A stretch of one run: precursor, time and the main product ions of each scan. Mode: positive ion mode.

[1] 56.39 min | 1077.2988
1042.2042 (100), 357.0781 (15), 355.0875 (13), 358.1031 (12), 431.1316 (12), 432.1496 (9), 356.1307 (9), 506.3564 (7), 430.1740 (7), 505.2436 (7), 281.1015 (6), 433.1544 (6), 1040.5480 (6), 1025.8179 (5), 504.2774 (5), 359.0534 (4), 447.1833 (4), 282.0731 (4), 374.1918 (4), 1060.1040 (3), 1026.4229 (3), 341.0011 (3), 283.1263 (3)

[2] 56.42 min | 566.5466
264.2668 (100), 184.0720 (37), 475.1758 (30), 307.7170 (28), 413.8864 (28), 431.2668 (27), 260.2714 (26), 454.0414 (26), 552.1369 (26), 333.0671 (25), 245.1347 (23), 352.8601 (23), 237.2138 (22)

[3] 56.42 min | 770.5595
184.0722 (100), 629.5463 (55), 146.9810 (14), 341.3033 (9), 587.4981 (7), 565.5161 (6), 95.0852 (6), 109.1007 (4)

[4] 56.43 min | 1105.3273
1042.5719 (100), 357.1455 (81), 356.2321 (71), 358.1235 (65), 355.1721 (64), 431.1983 (64), 1041.9087 (59), 430.1904 (48), 504.2275 (43), 341.1288 (40), 373.1387 (40), 506.1464 (32), 433.2390 (30), 432.1559 (30), 281.1011 (29), 507.2610 (29), 429.2504 (29), 284.0739 (27), 282.1374 (26), 508.1688 (24), 505.2072 (23), 372.2006 (23), 618.7104 (23), 359.1425 (22), 270.0272 (21), 580.5485 (21), 345.0437 (20), 1024.6008 (20), 268.9519 (20), 503.2871 (20), 832.0111 (19), 963.8409 (18), 977.1847 (17), 521.2039 (17), 313.3326 (17), 800.7032 (15)

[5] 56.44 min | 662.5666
645.6268 (100), 627.5527 (16), 314.3563 (13), 644.7516 (12), 313.3013 (12), 341.2648 (9), 388.3795 (9), 315.3304 (9), 617.6285 (8), 389.3212 (8), 340.3287 (5), 646.8152 (4), 339.3033 (4), 309.3002 (3)

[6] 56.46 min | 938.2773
429.0998 (100), 355.0995 (81), 889.3141 (79), 903.3815 (59), 281.1139 (36), 371.2020 (30), 340.9763 (30), 920.6903 (13), 873.3518 (13), 267.0059 (12), 607.4579 (12), 753.6455 (11), 503.2782 (11), 879.1664 (11), 445.2586 (11), 678.5891 (9), 919.9518 (9), 586.3726 (9), 872.5936 (8), 755.7169 (8), 888.5042 (8), 796.6191 (7), 836.9014 (6), 765.8069 (6), 327.0919 (6), 844.8895 (6), 255.2165 (6), 879.9924 (6), 566.6260 (6), 429.8042 (6), 593.4685 (6), 754.8116 (5), 519.2920 (5), 811.9585 (5), 775.7915 (4), 685.6594 (4)

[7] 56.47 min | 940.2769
431.1578 (100), 891.2921 (86), 430.1851 (79), 429.1627 (54), 415.3512 (41), 446.1082 (30), 447.4189 (30), 922.8134 (28), 854.6498 (27), 354.7531 (26), 281.9833 (25), 616.6978 (25), 342.3375 (25), 890.6155 (24), 881.7623 (23), 598.7960 (22), 742.2908 (21), 520.2590 (20), 769.6742 (20), 921.7896 (20), 905.5514 (20), 330.2716 (18), 575.8663 (16), 895.1185 (15), 248.9743 (15), 359.1662 (15), 756.8252 (15), 866.8439 (13), 578.9935 (13), 406.2970 (12), 653.6078 (12), 904.9456 (12), 619.7003 (10), 356.2131 (9), 569.5155 (8), 372.2513 (8)

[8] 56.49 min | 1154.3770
588.6874 (100), 815.4962 (30), 1136.2579 (27), 769.6183 (27), 666.8278 (20), 1118.8221 (19), 624.5580 (19), 625.9058 (19), 1062.7589 (17), 816.5907 (17), 773.6550 (16), 776.7284 (15), 1006.0310 (15), 1136.9814 (15), 626.7073 (14), 1093.9031 (13), 980.3024 (12), 669.9243 (12), 736.6434 (11), 1021.9281 (11), 1031.7029 (10), 557.3718 (10), 1065.9316 (10), 1091.0012 (10), 556.3987 (10), 1124.2577 (10), 576.1730 (10), 289.0970 (10), 283.1507 (10), 523.2190 (9), 504.4400 (9), 1095.2456 (9), 1088.8141 (9), 914.6504 (8), 499.5840 (8), 637.5870 (8)

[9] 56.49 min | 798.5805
657.6459 (100), 184.0175 (74), 755.5692 (74), 738.6027 (28), 656.6771 (28), 739.5994 (18), 185.0178 (13), 655.6726 (8), 675.5994 (6), 414.3360 (4), 780.7706 (4), 614.6195 (4), 505.3533 (3), 658.3434 (3)

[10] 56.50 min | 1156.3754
589.5232 (100), 994.8026 (51), 588.5703 (50), 1138.2628 (37), 1128.0515 (35), 574.4146 (34), 556.1944 (29), 1126.9799 (29), 757.2622 (28), 736.5399 (26), 1068.0767 (24), 1054.9552 (23), 1139.8346 (23), 627.5906 (21), 572.6387 (21), 1057.2001 (19), 503.3647 (19), 1051.8862 (18), 580.5211 (17), 941.0200 (15), 1082.9564 (15), 429.0016 (14), 1096.9489 (14), 1015.2610 (12), 829.7573 (10), 901.1853 (10), 732.9359 (10), 628.8750 (9), 722.5262 (8)

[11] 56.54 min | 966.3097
429.0771 (100), 355.0460 (58), 889.2118 (45), 903.2998 (23), 445.1855 (21), 341.0027 (19), 371.0786 (15), 503.2219 (13), 948.8629 (10), 577.0699 (7), 281.1482 (6), 519.3596 (4), 221.0296 (4), 947.9896 (4), 250.9633 (3)

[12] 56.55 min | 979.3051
960.8237 (100), 627.5483 (74), 874.8678 (65), 903.6191 (59), 746.6294 (47), 919.7356 (42), 721.7139 (41), 822.5836 (40), 807.7306 (38), 642.8533 (38), 961.8887 (37), 666.6014 (34), 839.0221 (31), 374.2547 (31), 397.2539 (28), 818.7422 (28), 353.0639 (26), 892.6422 (25), 962.5764 (25), 852.8054 (23), 612.3224 (22), 935.4961 (20), 566.2900 (20), 761.7653 (15), 793.7886 (14), 590.5648 (10)

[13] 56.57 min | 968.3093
429.1523 (100), 891.3547 (90), 431.1403 (64), 355.0902 (52), 356.1190 (51), 905.2385 (51), 267.0372 (42), 430.2625 (37), 281.1024 (33), 357.1815 (30), 447.1484 (26), 343.0366 (25), 890.6487 (25), 341.0615 (20), 446.1646 (19), 269.0785 (18), 504.2068 (16), 445.1527 (16), 373.0978 (13), 577.2250 (12), 371.2660 (11), 519.1933 (10), 905.8422 (10), 743.4650 (10), 342.1412 (9), 373.8472 (8), 283.0903 (8), 816.8348 (7), 925.1013 (7), 521.1221 (6), 325.8388 (6), 875.3579 (5), 520.0471 (5), 892.4027 (5), 950.3844 (5), 830.7338 (4)

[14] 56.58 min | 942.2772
907.3336 (100), 893.3455 (88), 431.1420 (69), 357.0868 (62), 447.2669 (47), 890.6885 (33), 923.7393 (32), 432.1105 (30), 430.1165 (30), 925.6968 (27), 355.2361 (27), 891.8901 (26), 306.1771 (25), 429.2209 (24), 883.9971 (21), 601.8384 (21), 358.0963 (18), 735.5591 (18), 385.1347 (17), 446.2312 (17), 522.4768 (15), 882.1141 (15), 327.1052 (14), 280.9278 (13), 370.1977 (13), 899.6344 (12), 326.1997 (12), 283.0465 (11), 269.0805 (9), 207.0188 (9), 506.0254 (9), 652.1670 (9), 343.0946 (8), 581.3155 (8), 372.1952 (7), 504.2551 (7)

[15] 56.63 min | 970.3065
431.2023 (100), 893.2026 (94), 907.2384 (57), 432.2540 (42), 430.2236 (34), 281.0647 (31), 358.1749 (29), 356.2850 (28), 445.5207 (22), 357.0941 (22), 952.1041 (21), 448.4323 (21), 447.2215 (20), 319.2004 (16), 429.1835 (16), 342.0721 (15), 788.0270 (14), 355.2917 (14), 644.6764 (13), 341.1454 (13), 593.9114 (13), 953.1660 (12), 373.0294 (12), 877.3586 (12), 723.6331 (12), 649.8907 (11), 812.7416 (11), 504.0032 (11), 872.6171 (10), 343.1205 (9), 520.2847 (9), 905.8801 (9), 505.2932 (8), 563.3076 (8), 581.6266 (8), 267.0426 (8)

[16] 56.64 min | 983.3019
965.1523 (100), 966.0355 (84), 939.8881 (54), 951.8851 (43), 786.9058 (42), 649.5741 (37), 645.2413 (28), 372.1446 (28), 501.4663 (26), 598.1033 (26), 428.6713 (25), 371.0999 (24), 589.5267 (23), 953.0956 (20), 728.7513 (20), 797.7480 (20), 783.7415 (19), 394.1746 (19), 673.8694 (16), 727.7839 (15), 465.3981 (15), 407.4590 (10), 370.3342 (10), 356.2542 (9), 505.2633 (9), 298.2544 (9), 840.9036 (8), 344.2707 (8), 851.5763 (6)

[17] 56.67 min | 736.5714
184.0722 (100), 185.0759 (25), 186.0766 (11)

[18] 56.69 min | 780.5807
184.0722 (100), 597.4792 (32), 388.2909 (32), 146.9810 (22), 639.5707 (20), 389.2945 (20), 387.2870 (16), 721.4708 (14), 575.4953 (9), 390.3076 (6), 393.2920 (5), 95.0853 (5), 121.1004 (4), 295.3173 (4), 391.3099 (4), 164.0074 (3), 392.2899 (3), 111.1162 (3)

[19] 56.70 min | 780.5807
639.6127 (100), 393.2908 (27), 392.3126 (23), 394.2897 (14), 388.3000 (12), 762.6082 (12), 721.5284 (10), 389.2958 (10), 391.2990 (9), 387.2961 (7), 390.2834 (7), 761.6123 (4), 638.8293 (4)

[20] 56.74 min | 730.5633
184.0722 (100), 338.2752 (35), 339.2810 (21), 340.2913 (19), 337.2720 (18), 589.5518 (17), 341.2943 (10), 366.3058 (7), 393.2941 (6), 367.3098 (6), 365.3021 (5), 394.2960 (4), 97.1007 (4), 392.2888 (4)

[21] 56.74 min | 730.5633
589.6162 (100), 393.3269 (41), 392.3279 (40), 394.3249 (25), 712.6602 (22), 391.3195 (22), 390.2986 (14), 365.2960 (11), 338.2794 (10), 339.2960 (8), 366.2873 (8), 364.2981 (7), 337.2863 (7), 184.0271 (5), 340.2927 (5), 341.2963 (3)

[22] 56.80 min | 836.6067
651.6257 (100), 184.0275 (50), 776.5962 (47), 777.5941 (17), 652.6074 (7), 778.6250 (4), 775.6639 (3)

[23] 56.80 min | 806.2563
757.2820 (100), 237.0782 (15), 756.5383 (13), 184.0910 (6), 665.6730 (5), 238.0648 (5), 239.0655 (5)

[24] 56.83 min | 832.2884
184.0722 (100), 649.5112 (46), 146.9812 (22), 773.4971 (7), 627.5322 (7), 648.5662 (6), 355.0688 (5), 237.0770 (5), 341.3027 (5), 185.0764 (4), 299.0577 (3)

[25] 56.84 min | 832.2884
773.5754 (100), 772.7192 (20), 649.5475 (14), 755.2311 (11), 183.9955 (9), 647.6606 (7), 355.0162 (6), 814.7441 (5), 813.6997 (5), 772.0316 (4)

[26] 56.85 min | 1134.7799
1116.9066 (100), 630.7303 (26), 972.8367 (7), 954.8457 (6), 648.7402 (4), 810.5155 (3)

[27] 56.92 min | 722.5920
184.0723 (100), 185.0759 (25), 186.0766 (12), 598.5502 (3)

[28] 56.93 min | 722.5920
184.0244 (100), 185.0553 (29), 598.6420 (15), 186.0239 (12)

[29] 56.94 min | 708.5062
551.3250 (100), 607.3876 (64), 495.2631 (60), 184.0721 (17), 663.4495 (15), 185.0756 (4), 439.2012 (3)

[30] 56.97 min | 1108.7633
1090.8348 (100), 604.6567 (34), 946.8715 (12), 928.7427 (7), 766.7225 (6), 622.7867 (6), 784.8982 (5), 1091.7865 (4)

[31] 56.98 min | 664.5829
608.4546 (100), 607.5916 (15), 552.3895 (14), 609.3234 (6), 551.3594 (4)

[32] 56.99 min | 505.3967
487.5230 (100), 488.4490 (37), 460.4200 (30), 445.3602 (23), 447.2499 (22), 283.1571 (20), 469.3997 (20), 417.2350 (14), 263.2843 (12), 281.1087 (12), 375.2835 (11), 431.4329 (10), 486.6694 (9), 459.4765 (9), 184.1092 (9), 282.1455 (7), 199.1313 (7), 407.4268 (7), 333.3874 (6), 373.3354 (6), 195.1223 (6), 389.6862 (5), 426.3549 (5), 193.1680 (4), 167.0457 (4), 391.3847 (4), 332.3130 (4), 205.2081 (4), 264.3229 (4), 393.3788 (4), 203.1677 (4), 164.9248 (4), 365.3412 (4), 433.4122 (4), 446.5350 (4), 136.9808 (4)

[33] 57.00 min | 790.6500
610.6753 (100), 605.6484 (44), 264.2831 (41), 628.7024 (30), 406.3411 (26), 612.6945 (15), 649.6067 (10), 385.3315 (9), 262.2843 (8), 747.5903 (6), 184.0486 (6), 772.6667 (4), 598.6954 (4), 611.5422 (3)

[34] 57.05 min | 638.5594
621.6125 (100), 603.6037 (97), 339.3049 (20), 340.3021 (18), 338.2778 (14), 341.3039 (10), 337.2902 (8), 620.6267 (5), 602.6956 (4)

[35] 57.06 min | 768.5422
627.5984 (100), 709.5765 (51), 725.5551 (24)

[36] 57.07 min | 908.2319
355.0677 (100), 359.0264 (38), 285.0079 (38), 299.0600 (28), 281.0494 (25), 341.0158 (22), 223.0619 (13), 225.0413 (11), 149.0438 (11), 429.0870 (8), 266.9975 (5), 371.0985 (4), 415.0341 (4)

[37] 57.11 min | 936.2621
877.7167 (100), 876.7833 (92), 918.0222 (74), 445.1244 (57), 429.0580 (55), 341.0511 (40), 281.0876 (40), 918.9606 (37), 371.1625 (35), 519.2043 (33), 355.1139 (30), 684.4873 (20), 311.3668 (19), 283.2944 (18), 654.6714 (17), 900.4578 (17), 656.2139 (17), 753.9174 (16), 861.0609 (16), 639.5990 (16), 874.6821 (15), 875.6152 (14), 614.6198 (14), 820.6973 (14), 871.8790 (13), 652.4351 (12), 640.5769 (12), 752.7107 (12), 605.5286 (12), 503.0648 (12), 267.0178 (11), 683.3647 (11), 297.1561 (10), 191.1687 (10), 823.9739 (10), 827.8763 (10)

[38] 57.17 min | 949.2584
931.0073 (100), 931.9218 (83), 889.7765 (28), 914.1201 (22), 713.8916 (18), 664.7390 (17), 891.7054 (17), 905.9761 (16), 890.7959 (16), 554.7448 (14), 355.2238 (13), 861.8308 (13), 896.9487 (12), 904.8523 (12), 742.0231 (12), 373.2204 (12), 932.6973 (12), 751.6603 (12), 742.9720 (11), 833.5940 (11), 921.7096 (10), 400.9813 (10), 346.0957 (10), 536.6316 (10), 661.3667 (10), 862.6047 (9), 540.3380 (9), 675.8909 (9), 670.4657 (9), 444.4190 (9), 798.0154 (9), 706.6666 (9), 510.5901 (8), 374.3126 (8), 565.5369 (8), 608.6539 (8)

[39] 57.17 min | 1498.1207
184.0721 (100), 1298.4171 (17), 185.0758 (13), 1455.2845 (6), 635.7278 (6), 1262.9790 (6), 329.7131 (5), 1080.8689 (5), 1131.4381 (5), 835.5817 (5), 130.1058 (5), 401.1194 (5), 272.0786 (5), 274.1736 (4), 325.3514 (4), 157.8227 (4), 121.0917 (4)

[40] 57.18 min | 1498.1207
735.7317 (100), 762.8270 (91), 736.7550 (72), 764.8220 (66), 750.9061 (50), 763.7760 (46), 778.8297 (34), 748.8372 (29), 734.7961 (25), 749.8345 (23), 875.8241 (21), 722.8478 (21), 919.9255 (21), 917.8080 (20), 761.7263 (20), 777.8116 (17), 853.7614 (17), 747.9878 (16), 746.6899 (16), 1439.2450 (15), 605.6575 (15), 1438.3116 (13), 732.9561 (11), 756.6906 (11), 765.7475 (11), 1470.2914 (10), 879.3824 (10), 847.8572 (9), 1126.0548 (8), 776.8652 (8), 751.7903 (8), 1138.4122 (7), 1461.8291 (7), 1480.1321 (6), 760.6896 (6), 1302.8237 (6)

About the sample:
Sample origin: Mus musculus
MS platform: LTQ Orbitrap Velos Pro
Run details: time: 7 days; method: lipidomics LC-MS/MS positive mode, LTQ Orbitrap Velos Pro; material: lung
Study: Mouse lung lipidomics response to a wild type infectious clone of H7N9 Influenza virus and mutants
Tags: omics, lipidomics, H7N9
Repository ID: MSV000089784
